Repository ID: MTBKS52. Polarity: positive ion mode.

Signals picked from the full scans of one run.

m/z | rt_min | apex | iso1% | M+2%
146.984 | 16.77 | 4.0e1 | - | -
565.205 | 16.79 | 8.0e1 | - | -
564.205 | 16.79 | 1.3e2 | - | -
536.162 | 16.80 | 3.7e3 | - | -
537.165 | 16.80 | 2.1e3 | - | -
538.164 | 16.80 | 1.4e3 | 39 | 17
541.124 | 16.80 | 1.3e3 | 51 | 38
550.184 | 16.80 | 6.3e2 | 55 | 39
519.143 | 16.80 | 2.7e2 | 51 | -
580.196 | 16.80 | 1.0e2 | - | -
557.097 | 16.80 | 9.2e1 | - | -
565.199 | 16.80 | 8.2e1 | - | -
581.190 | 16.80 | 6.0e1 | - | -
503.112 | 16.81 | 6.5e1 | - | -
554.194 | 16.81 | 3.9e1 | - | -
522.142 | 16.81 | 3.8e1 | 53 | -
101.072 | 16.93 | 9.8e1 | - | -
340.356 | 16.98 | 2.0e2 | - | -
228.200 | 16.98 | 1.1e2 | - | -
338.316 | 16.99 | 2.5e3 | - | -
339.340 | 16.99 | 1.5e3 | - | -
675.679 | 16.99 | 5.2e2 | 51 | 16
250.181 | 16.99 | 2.7e2 | 17 | -
338.785 | 16.99 | 2.4e2 | - | -
338.868 | 16.99 | 1.6e2 | - | -
228.197 | 16.99 | 1.5e2 | - | -
406.332 | 16.99 | 1.3e2 | - | -
266.174 | 16.99 | 1.2e2 | - | -
251.189 | 16.99 | 4.4e1 | - | -
321.321 | 17.00 | 2.2e2 | 27 | -
312.330 | 17.01 | 1.1e2 | - | -
413.277 | 17.04 | 5.2e1 | 35 | -
413.273 | 17.10 | 4.7e1 | - | -
686.450 | 17.12 | 4.7e1 | - | -
663.467 | 17.12 | 4.7e1 | - | -
708.516 | 17.12 | 4.0e1 | - | -
685.437 | 17.13 | 1.0e2 | - | -
764.535 | 17.13 | 4.1e1 | - | -
146.983 | 17.17 | 4.7e1 | - | -
273.171 | 17.17 | 4.2e1 | - | -
